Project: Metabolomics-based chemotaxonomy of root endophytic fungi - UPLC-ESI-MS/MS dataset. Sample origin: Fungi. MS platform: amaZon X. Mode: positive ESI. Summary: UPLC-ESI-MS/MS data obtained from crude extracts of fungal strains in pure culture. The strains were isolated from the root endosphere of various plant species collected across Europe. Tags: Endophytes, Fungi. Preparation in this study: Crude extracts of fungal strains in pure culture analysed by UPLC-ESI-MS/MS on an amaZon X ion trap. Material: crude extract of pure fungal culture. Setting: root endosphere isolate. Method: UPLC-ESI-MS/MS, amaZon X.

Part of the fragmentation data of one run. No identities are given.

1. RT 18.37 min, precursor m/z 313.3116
296.347:22 295.148:81 277.208:22 268.140:14 267.122:100 257.114:24 253.127:44 242.993:18 229.126:12 228.167:23 227.105:60 225.116:19 217.011:12 213.111:19 211.158:19 205.017:17 199.120:11 189.015:11 185.059:13 171.059:21 161.049:12 105.065:13

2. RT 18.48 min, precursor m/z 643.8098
634.598:100 633.772:59 631.178:60 625.980:88 625.381:59 625.133:47 621.861:42 621.187:50 620.620:45 615.236:72 614.218:47 611.023:51 608.115:45 606.050:41 599.207:87 597.156:52 568.084:58 552.962:51 550.858:73 546.216:44 543.815:79 309.928:50

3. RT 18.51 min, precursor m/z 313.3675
296.329:23 295.846:8 295.123:54 277.126:24 271.078:18 268.185:20 267.171:100 257.073:22 253.087:24 251.120:11 239.085:16 231.060:15 228.163:41 227.147:41 225.137:16 211.162:18 205.112:12 203.101:12 197.059:12 185.108:10 171.060:13 159.029:8

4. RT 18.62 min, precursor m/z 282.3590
278.241:7 266.284:16 265.249:81 263.093:12 259.899:7 258.862:6 248.247:23 247.182:100 245.200:9 236.078:5 209.092:7 181.170:6 177.095:7 170.220:12 167.127:7 163.048:14 151.103:6 149.087:13 139.105:8 135.041:19 111.097:5 109.069:12

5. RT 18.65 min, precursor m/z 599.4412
597.835:68 590.064:100 587.990:41 583.866:37 582.869:40 582.391:69 580.535:55 576.858:37 575.648:65 557.918:41 554.864:53 553.547:80 552.002:50 547.492:64 543.732:41 535.001:39 524.801:55 507.553:44 478.893:41 473.214:41 427.272:34 402.209:38

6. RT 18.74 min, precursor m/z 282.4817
266.224:15 265.241:58 248.250:30 247.208:100 241.863:6 226.154:7 205.106:6 191.897:6 191.200:9 178.053:5 177.091:13 170.143:5 163.110:8 153.127:13 151.139:6 149.073:7 137.117:9 135.114:10 125.066:7 121.061:8 111.134:9 107.109:5

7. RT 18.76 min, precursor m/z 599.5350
596.741:41 593.960:38 592.745:86 592.016:96 584.428:39 577.858:53 577.635:48 576.460:100 561.625:46 556.276:48 555.160:83 552.623:51 548.650:56 536.678:41 534.585:40 525.466:39 501.082:71 498.491:75 472.116:86 449.522:80 447.928:39 405.181:67

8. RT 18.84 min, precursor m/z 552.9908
538.466:13 534.226:30 524.390:19 523.772:13 523.423:14 522.988:13 519.180:15 508.032:14 504.018:15 495.654:15 494.306:11 494.062:18 493.359:16 492.804:18 492.358:21 491.754:16 491.434:13 479.899:11 439.134:14 370.410:12 362.813:14 361.867:100

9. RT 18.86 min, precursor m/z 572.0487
562.804:26 561.618:20 560.246:20 552.668:51 548.425:20 544.584:18 543.768:20 534.542:28 534.307:18 533.477:22 532.999:24 532.324:18 531.958:51 531.277:18 531.036:27 529.813:24 528.616:20 527.051:42 512.695:100 511.694:18 497.461:26 436.223:20

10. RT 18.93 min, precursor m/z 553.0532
550.739:12 534.102:17 527.085:10 525.314:19 524.946:11 523.774:16 523.485:22 522.999:13 515.206:10 507.114:10 499.114:11 497.225:11 495.088:23 493.956:19 493.657:15 493.224:24 492.564:14 491.968:17 490.936:12 474.166:16 362.875:10 361.871:100

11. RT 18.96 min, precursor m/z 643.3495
634.741:87 633.867:69 623.091:37 621.151:48 620.280:72 613.547:51 605.178:82 600.743:44 598.977:100 597.928:62 596.667:34 595.533:34 593.061:62 592.846:93 584.523:65 568.240:39 554.959:50 553.042:74 550.924:68 451.930:55 447.278:38 381.803:33

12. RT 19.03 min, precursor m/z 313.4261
297.032:9 296.347:26 295.163:64 277.104:26 268.158:29 267.125:100 257.121:12 253.084:17 251.176:20 243.093:13 231.131:24 229.142:19 228.163:29 227.190:45 205.011:24 197.061:14 183.153:11 177.129:8 173.137:13 157.021:8 135.091:10 109.021:8

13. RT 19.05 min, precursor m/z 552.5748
534.210:18 531.022:39 529.897:21 527.615:34 523.543:57 518.589:28 515.741:36 505.185:25 498.932:70 493.462:20 492.779:35 492.304:42 490.207:30 473.928:23 462.838:23 439.242:59 365.928:30 361.744:100 336.115:24 309.053:19 263.710:21 194.771:29

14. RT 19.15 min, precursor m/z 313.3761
296.268:23 295.068:52 293.877:14 277.110:20 271.162:29 268.216:40 267.181:100 257.057:15 253.119:31 251.128:14 239.080:18 232.135:15 228.109:23 227.124:66 223.241:17 213.058:24 211.065:23 173.040:20 171.094:29 158.958:15 111.056:23 109.097:19

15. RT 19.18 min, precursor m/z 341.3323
328.084:59 324.149:66 322.298:100 319.709:19 305.178:61 300.803:53 285.294:23 268.897:38 251.178:31 209.148:12 187.178:33 181.116:38 173.187:33 163.053:28 161.022:36 135.084:63 124.052:21 123.027:22 121.086:41 117.143:57 115.022:15 109.083:27

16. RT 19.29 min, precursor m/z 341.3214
338.848:32 332.836:42 324.054:28 314.085:20 286.147:32 285.128:63 266.181:21 266.029:28 249.240:15 247.242:32 244.116:25 243.147:19 241.147:19 237.147:29 228.834:16 205.209:23 164.898:23 151.178:16 135.138:24 123.118:51 111.021:23 109.137:100

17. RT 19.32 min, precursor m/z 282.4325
280.863:8 266.213:10 265.225:71 263.162:12 262.827:11 248.232:18 247.184:100 224.116:8 209.068:8 204.961:7 193.241:6 191.064:11 170.212:6 163.063:16 156.155:7 149.195:20 135.079:7 128.117:6 125.019:11 121.130:13 110.147:6 107.050:6
